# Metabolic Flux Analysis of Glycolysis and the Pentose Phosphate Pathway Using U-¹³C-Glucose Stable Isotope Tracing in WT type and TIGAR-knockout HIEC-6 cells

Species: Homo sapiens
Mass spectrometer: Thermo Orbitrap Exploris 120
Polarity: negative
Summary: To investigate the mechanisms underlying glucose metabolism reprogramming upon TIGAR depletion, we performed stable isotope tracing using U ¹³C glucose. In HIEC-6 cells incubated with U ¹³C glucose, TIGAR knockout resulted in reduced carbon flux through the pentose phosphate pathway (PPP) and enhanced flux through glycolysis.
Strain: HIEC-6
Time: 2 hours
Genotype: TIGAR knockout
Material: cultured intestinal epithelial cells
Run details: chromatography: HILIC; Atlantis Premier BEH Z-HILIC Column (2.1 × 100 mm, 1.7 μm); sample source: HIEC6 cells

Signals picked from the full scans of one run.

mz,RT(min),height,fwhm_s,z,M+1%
297.9386,2.15,4.2e5,4,-,-
282.0081,2.15,4.1e5,5,-,-
528.0920,2.15,3.7e5,5,-,-
99.9258,2.15,3.3e5,12,-,-
114.9341,2.15,3.2e5,11,-,-
201.9966,2.15,2.3e5,2,-,-
447.0859,2.15,2.2e5,4,1,34
737.2102,2.15,2.2e5,2,-,-
135.8948,2.15,2.1e5,7,-,-
237.9164,2.15,1.8e5,27,-,-
820.2122,2.15,1.7e5,3,1,60
134.8947,2.15,1.8e6,5,-,-
100.9336,2.15,1.4e6,2,-,-
341.0314,2.15,1.4e6,7,1,14
280.0125,2.15,1.1e6,5,-,-
142.9249,2.15,8.1e5,14,-,-
550.1494,2.15,7.6e5,3,-,-
340.0336,2.15,6.6e5,6,1,13
385.0703,2.15,4.6e5,4,-,-
367.1065,2.15,4.2e5,3,1,19
433.1357,2.15,4.2e5,4,1,27
538.1936,2.15,3.3e5,3,1,30
293.1754,2.15,3.1e5,4,-,-
515.1388,2.15,2.6e5,4,1,29
118.9269,2.15,1.9e5,7,-,-
72.0091,2.16,9.1e5,2,-,-
203.0866,2.16,5.2e5,4,-,-
299.9355,2.16,4.9e5,4,1,13
299.0210,2.16,4.4e5,5,-,-
224.0276,2.16,4.1e5,6,-,-
449.0637,2.16,4.0e5,2,1,21
632.1524,2.16,3.8e5,3,-,-
421.0471,2.16,3.1e5,4,-,-
298.1296,2.16,2.8e5,15,1,17
296.9367,2.16,2.8e5,5,-,-
281.0104,2.16,2.7e5,6,-,-
715.1538,2.16,2.3e5,4,1,49
738.2092,2.16,2.2e5,2,-,-
714.1557,2.16,1.9e5,4,-,-
620.1965,2.16,1.8e5,4,1,40
159.9392,2.16,1.0e6,15,-,-
202.0788,2.16,7.3e5,5,-,-
136.8917,2.16,5.3e5,6,-,-
319.9616,2.16,4.8e5,5,1,11
115.0401,2.17,6.2e5,3,1,7
322.0609,2.17,3.1e5,6,1,16
527.0946,2.17,2.3e5,5,-,-
141.9286,2.17,2.0e5,17,-,-
71.0502,2.17,1.7e5,3,-,-
161.9356,2.18,4.1e5,16,-,-
316.9871,2.19,3.0e5,7,-,-
191.9838,2.19,4.2e5,3,-,-
348.9858,2.19,1.7e5,9,-,-
114.9493,2.20,3.3e5,14,-,-
304.9790,2.21,3.8e5,6,-,-
141.0170,2.21,1.6e6,6,-,-
168.8362,2.21,3.7e5,3,-,-
116.9725,2.21,1.8e5,3,-,-
158.9391,2.22,1.7e6,4,-,-
134.8949,2.24,9.0e5,2,-,-
411.1071,2.24,1.7e5,4,-,-
317.1483,2.25,5.1e5,4,-,-
115.9207,2.25,5.4e5,1,-,-
412.1048,2.25,4.4e5,5,1,17
168.9893,2.25,2.8e5,9,-,-
70.0298,2.25,1.9e5,5,-,-
117.9287,2.26,9.5e5,24,1,9
243.0622,2.26,6.5e5,3,1,15
215.0649,2.26,6.5e5,4,1,8
388.0604,2.26,5.7e5,3,-,-
379.1179,2.26,4.6e5,3,-,-
248.0237,2.26,3.7e5,5,-,-
293.0425,2.26,3.4e5,4,1,10
253.1445,2.26,3.3e5,6,1,17
483.1782,2.26,2.8e5,4,-,-
308.0447,2.26,2.5e5,6,-,-
213.0938,2.26,2.2e5,5,-,-
153.0306,2.26,2.1e5,3,-,-
100.9336,2.27,1.1e6,2,-,-
531.1968,2.27,6.8e5,3,1,22
202.0383,2.27,2.3e5,5,-,-
236.1054,2.27,2.2e5,4,-,-
697.2275,2.27,2.1e5,3,1,48
210.0607,2.27,2.0e5,4,-,-
684.2737,2.27,1.8e5,3,-,-
377.1227,2.27,1.1e6,4,-,-
448.1963,2.27,8.2e5,3,-,-
317.1017,2.27,7.8e5,4,1,14
265.0366,2.27,6.0e5,6,1,10
530.1994,2.27,5.2e5,3,-,-
222.9816,2.27,4.5e5,5,-,-
365.1669,2.27,3.1e5,4,1,21
612.2024,2.27,2.2e5,4,-,-
307.0472,2.28,1.7e6,6,1,10
100.9336,2.28,1.0e6,2,-,-
246.0282,2.28,9.7e5,4,-,-
115.9207,2.28,9.3e5,2,-,-
209.1547,2.28,7.4e5,6,1,15
306.0493,2.28,5.9e5,6,1,15
353.0782,2.28,4.5e5,3,-,-
265.9512,2.28,4.5e5,3,-,-
285.9772,2.28,4.4e5,4,1,15
381.0950,2.28,4.1e5,3,1,19
288.0765,2.28,3.7e5,5,1,17
262.9525,2.28,3.4e5,4,-,-
265.1479,2.28,3.2e5,6,-,-
201.0709,2.28,3.1e5,4,1,19
355.0734,2.28,2.7e5,3,1,17
459.1259,2.28,2.6e5,5,-,-
359.1500,2.28,2.6e5,4,1,24
447.1700,2.28,2.0e5,4,-,-
224.9786,2.28,2.0e5,4,-,-
192.9114,2.28,1.8e5,6,-,-
450.1904,2.28,1.7e5,3,-,-
202.0788,2.28,9.5e5,4,1,20
203.0866,2.28,6.2e5,4,-,-
114.9341,2.28,4.2e5,9,-,-
613.2001,2.28,3.3e5,4,1,29
299.1378,2.28,3.2e5,3,1,14
263.9542,2.28,3.2e5,3,-,-
316.8900,2.28,2.3e5,5,-,-
272.0990,2.28,2.1e5,5,-,-
336.1101,2.28,2.0e5,3,-,-
696.2291,2.28,2.0e5,3,-,-
188.0460,2.29,5.5e5,5,1,10
319.0971,2.29,3.1e5,4,1,20
240.9921,2.29,2.6e5,5,-,-
118.9269,2.29,2.3e5,12,-,-
283.0027,2.29,5.4e5,6,-,-
247.0260,2.29,3.3e5,5,-,-
293.1753,2.29,3.2e5,5,-,-
542.1264,2.29,1.9e5,6,-,-
460.1234,2.30,4.3e5,5,-,-
146.9660,2.30,4.0e5,8,-,-
85.0043,2.31,4.6e5,51,-,-
541.1288,2.31,1.8e5,4,-,-
191.9838,2.31,4.4e5,5,-,-
165.8373,2.32,2.0e5,4,-,-
158.9391,2.34,1.7e6,2,1,1
114.9493,2.34,2.8e5,11,-,-
158.9394,2.35,1.4e6,1,1,1
201.0255,2.35,4.3e5,2,-,-
116.9725,2.35,3.2e5,1,-,-
141.0169,2.35,1.7e6,4,1,5
168.8362,2.35,4.6e5,4,-,-
170.8332,2.36,7.1e5,4,-,-
211.9292,2.36,2.7e5,7,-,-
168.8362,2.37,4.9e5,5,-,-
181.0506,2.37,1.7e5,7,1,16
132.0125,2.38,3.2e5,1,-,-
201.0255,2.38,4.3e5,9,-,-
141.0169,2.39,1.6e6,4,-,-
242.0782,2.39,2.3e5,3,1,11
163.8403,2.39,3.7e5,8,-,-
125.8747,2.40,3.0e5,2,-,-
158.9391,2.40,1.6e6,5,-,-
214.0155,2.42,4.1e5,5,-,-
248.9511,2.42,2.7e5,6,1,9
189.9711,2.42,2.7e5,8,-,-
149.9191,2.42,2.0e5,6,-,-
132.0125,2.43,1.5e6,3,-,-
166.0179,2.43,8.3e5,4,-,-
260.8834,2.43,7.6e5,7,-,-
262.8804,2.43,5.1e5,7,-,-
357.9264,2.44,6.4e5,4,1,8
287.0142,2.44,4.6e5,5,1,10
164.0717,2.44,3.1e5,10,-,-
168.0246,2.44,2.4e5,4,-,-
127.8717,2.44,1.9e5,4,-,-
381.9708,2.44,3.1e5,3,1,14
321.9498,2.44,2.2e5,4,-,-
203.0825,2.45,1.6e6,1,-,-
100.9336,2.45,7.0e5,1,-,-
125.8747,2.45,5.7e5,3,-,-
168.9893,2.45,2.9e5,8,-,-
134.8947,2.45,1.2e6,1,-,-
380.0459,2.45,1.1e6,4,1,12
285.0892,2.45,9.0e5,3,1,13
320.0248,2.45,5.6e5,3,-,-
453.0444,2.45,3.1e5,3,1,17
275.0370,2.45,2.0e5,2,-,-
354.0761,2.45,1.7e6,3,-,-
224.9067,2.45,1.6e6,5,1,5
356.0013,2.45,1.6e6,3,1,10
246.0282,2.45,6.2e5,4,1,9
377.1227,2.45,5.3e5,4,-,-
306.0493,2.45,3.5e5,5,1,18
253.1445,2.45,2.9e5,6,-,-
460.1235,2.45,2.7e5,4,-,-
353.0783,2.45,2.5e5,3,-,-
215.0646,2.45,2.5e5,4,-,-
208.0559,2.45,2.5e5,3,-,-
288.0766,2.45,2.4e5,5,-,-
212.0904,2.46,1.4e6,5,1,10
115.9207,2.46,7.7e5,2,-,-
159.9391,2.46,4.9e5,2,1,7
94.9808,2.46,4.2e5,3,-,-
265.0366,2.46,4.0e5,5,1,9
216.9900,2.46,3.8e5,7,-,-
283.0027,2.46,3.4e5,6,1,14
265.9511,2.46,2.8e5,3,-,-
263.9542,2.46,2.4e5,3,-,-
531.1970,2.46,2.1e5,3,1,27
379.1177,2.46,2.0e5,2,-,-
338.9950,2.46,2.0e5,3,-,-
283.1639,2.46,1.4e6,3,1,17
100.9336,2.46,9.8e5,2,-,-
449.1940,2.46,9.2e5,3,1,16
451.1190,2.46,6.7e5,3,1,16
317.1017,2.46,4.6e5,3,1,18
195.9058,2.46,4.2e5,12,1,13
188.0460,2.46,3.4e5,5,-,-
114.9341,2.46,2.9e5,7,-,-
285.9772,2.46,2.6e5,4,-,-
202.0788,2.47,7.0e5,5,-,-
356.0731,2.47,6.1e5,3,1,14
222.9816,2.47,3.6e5,5,-,-
247.0260,2.47,3.4e5,4,-,-
448.1963,2.47,2.9e5,2,-,-
293.1754,2.47,2.7e5,5,-,-
171.0775,2.47,2.4e5,5,-,-
355.0802,2.47,1.9e5,3,1,20
134.8947,2.47,1.6e6,2,-,-
307.0472,2.47,1.1e6,5,-,-
209.1547,2.47,5.8e5,6,-,-
522.1890,2.47,2.9e5,3,1,30
524.1141,2.47,2.4e5,3,1,24
356.1591,2.48,5.3e5,3,1,18
390.0969,2.48,3.4e5,3,-,-
358.0843,2.48,2.6e5,3,1,23
262.9524,2.48,2.5e5,4,-,-
428.9965,2.48,2.3e5,3,1,25
521.1917,2.48,1.7e5,2,-,-
240.9921,2.48,1.7e5,5,-,-
427.0713,2.48,4.4e5,2,1,13
159.0928,2.48,3.8e5,3,1,11
333.9506,2.48,3.8e5,3,1,13
391.0944,2.48,2.4e5,3,-,-
201.0710,2.48,2.3e5,5,-,-
204.0859,2.49,1.2e6,3,1,6
285.0854,2.49,4.5e5,4,1,20
116.0506,2.49,3.6e5,4,-,-
429.1544,2.49,3.4e5,3,1,24
331.9536,2.49,4.5e5,3,-,-
261.0412,2.49,3.3e5,4,1,16
319.0230,2.49,2.5e5,3,-,-
225.0645,2.50,4.1e5,4,1,16
307.0676,2.50,1.7e5,4,1,21
114.9493,2.50,2.7e5,5,-,-
134.8947,2.50,1.6e6,3,-,-
146.0459,2.51,1.8e5,1,-,-
158.9394,2.51,1.5e6,1,-,-
159.9392,2.52,6.3e5,18,1,4
142.9249,2.52,4.1e5,5,-,-
114.9493,2.52,3.0e5,3,-,-
170.8332,2.53,7.9e5,4,1,7
168.8362,2.53,5.5e5,3,-,-
165.8373,2.53,3.4e5,3,-,-
116.9725,2.53,2.4e5,2,-,-
102.0197,2.54,4.2e5,2,-,-
190.9859,2.54,1.9e5,6,-,-
256.0593,2.55,3.2e5,3,1,11
145.0528,2.55,2.5e5,1,-,-
102.0197,2.56,5.4e5,2,-,-
168.9893,2.56,2.4e5,2,-,-
281.1078,2.56,1.7e6,2,1,13
263.0972,2.56,1.1e6,2,1,13
233.0867,2.56,9.4e5,2,1,14
100.9336,2.56,9.3e5,2,-,-
132.0125,2.56,9.2e5,2,-,-
146.0459,2.56,8.5e5,2,1,6
217.1095,2.56,7.3e5,2,1,13
147.0676,2.56,6.0e5,2,1,7
154.9474,2.56,1.9e5,7,-,-
289.1307,2.57,1.6e6,2,1,16
153.0670,2.57,7.8e5,3,1,9
115.9207,2.57,3.9e5,2,-,-
257.1044,2.57,2.3e5,2,1,15
317.9768,2.57,2.0e5,10,-,-
152.0829,2.57,1.9e5,2,-,-
145.0529,2.57,5.4e5,2,-,-
116.9725,2.57,2.3e5,2,-,-
143.0462,2.57,2.0e5,3,1,14
238.0947,2.58,6.2e5,2,1,5
274.0714,2.58,3.6e5,3,-,-
233.0780,2.58,2.5e5,2,-,-
201.0255,2.58,4.5e5,11,-,-
236.9713,2.59,1.1e6,20,-,-
357.0616,2.59,3.3e5,5,1,24
114.9493,2.59,2.5e5,4,-,-
168.9893,2.59,2.2e5,4,-,-
190.9860,2.59,2.0e5,10,-,-
170.8332,2.59,4.7e5,1,-,-
163.8403,2.60,3.0e5,1,-,-
304.9791,2.60,2.6e5,7,-,-
114.9341,2.60,2.2e5,3,-,-
134.8947,2.61,1.4e6,2,-,-
170.8332,2.61,8.7e5,1,-,-
146.9660,2.61,2.2e5,10,-,-
172.8302,2.61,4.5e5,28,1,14
211.9292,2.61,3.6e5,9,1,4
165.8373,2.62,3.7e5,5,-,-
141.0169,2.62,1.8e6,18,-,-
163.8403,2.62,3.8e5,2,-,-
114.9493,2.64,2.6e5,3,-,-
481.9830,2.64,2.1e5,7,-,-
152.0023,2.64,1.6e6,2,-,-
114.9341,2.65,2.1e5,1,-,-
282.0844,2.65,3.9e5,3,1,13
170.8332,2.67,8.9e5,3,-,-
168.8362,2.67,5.8e5,6,-,-
142.9249,2.68,3.2e5,7,-,-
160.9355,2.68,1.3e6,11,-,-
204.0877,2.68,2.8e5,1,1,13
156.0780,2.69,3.1e5,3,-,-
151.0612,2.69,2.3e5,3,-,-
496.0363,2.69,1.8e5,4,-,-
230.0468,2.69,1.3e6,5,-,-
233.0214,2.69,6.5e5,3,1,7
115.9207,2.69,5.3e5,3,-,-
240.9380,2.69,4.7e5,4,-,-
215.0231,2.69,3.8e5,2,-,-
280.9086,2.69,3.7e5,3,-,-
128.0353,2.69,3.5e5,5,-,-
413.0357,2.69,3.4e5,3,-,-
207.9995,2.69,1.8e5,4,-,-
319.0768,2.70,1.7e6,3,1,11
207.0978,2.70,1.7e6,3,1,5
414.0334,2.70,1.1e6,3,1,7
325.0036,2.70,9.1e5,5,1,10
100.9336,2.70,6.8e5,2,-,-
117.9287,2.70,6.2e5,6,-,-
136.8917,2.70,5.8e5,18,-,-
283.9076,2.70,3.8e5,3,-,-
503.0633,2.70,3.7e5,2,1,18
324.0058,2.70,3.6e5,5,1,9
281.9107,2.70,3.3e5,3,-,-
176.0839,2.70,3.1e5,2,-,-
100.0404,2.70,2.9e5,3,-,-
388.9912,2.70,2.6e5,3,-,-
263.9846,2.70,4.9e5,5,1,9
201.0255,2.70,4.1e5,2,-,-
204.0877,2.70,3.8e5,2,1,10
264.9825,2.70,2.6e5,5,-,-
307.0231,2.70,2.4e5,3,-,-
303.9337,2.70,2.3e5,3,-,-
353.0145,2.70,2.0e5,3,-,-
306.0330,2.70,2.0e5,4,-,-
300.9591,2.71,4.0e5,5,1,8
258.9486,2.71,2.0e5,4,-,-
206.0024,2.71,5.2e5,4,-,-
238.9128,2.71,3.4e5,11,-,-
168.9893,2.71,2.4e5,7,-,-
142.9249,2.72,3.2e5,5,-,-
282.9930,2.72,3.0e5,5,1,9
100.9336,2.72,4.5e5,1,-,-
158.9391,2.73,1.9e6,14,1,3
114.9493,2.73,3.5e5,5,-,-
89.0244,2.75,3.1e5,6,-,-
182.0129,2.75,6.5e5,5,-,-
168.8362,2.75,6.1e5,7,-,-
92.0345,2.76,9.8e5,1,-,-
170.8332,2.76,8.9e5,7,-,-
174.8291,2.76,2.0e5,12,-,-
191.9838,2.76,5.0e5,27,-,-
165.8373,2.76,3.5e5,4,-,-
88.0404,2.77,1.5e6,1,-,-
168.9894,2.77,2.3e5,8,-,-
158.9391,2.77,1.7e6,3,-,-
80.9168,2.78,5.0e5,1,-,-
146.0823,2.78,3.6e5,2,1,6
174.9570,2.79,4.2e5,7,-,-
333.1272,2.79,1.8e5,2,-,-
141.0169,2.79,1.2e6,2,-,-
100.9336,2.79,3.5e5,5,-,-
165.8373,2.79,3.1e5,5,-,-
78.9189,2.80,6.8e5,1,-,-
216.7807,2.80,3.8e5,3,-,-
237.9859,2.80,2.1e5,4,-,-
80.9168,2.80,8.4e5,2,-,-
178.8441,2.80,4.8e5,3,-,-
180.8421,2.80,4.6e5,3,-,-
241.9938,2.80,3.9e5,4,-,-
212.7857,2.80,2.8e5,3,-,-
249.9882,2.80,2.3e5,4,-,-
176.9726,2.80,2.0e5,4,-,-
201.0381,2.80,1.9e5,5,-,-
209.9707,2.80,1.8e5,7,-,-
90.0188,2.80,1.8e5,5,-,-
115.9207,2.80,1.7e5,6,-,-
187.0419,2.81,9.6e5,3,1,7
189.0556,2.81,9.4e5,2,1,6
207.0582,2.81,9.2e5,5,-,-
207.9753,2.81,3.7e5,8,-,-
238.9837,2.81,3.4e5,4,-,-
205.9630,2.81,2.8e5,6,-,-
149.9931,2.81,2.2e5,8,-,-
192.0657,2.81,1.1e6,3,-,-
91.0311,2.81,6.8e5,3,-,-
78.9189,2.81,6.5e5,2,-,-
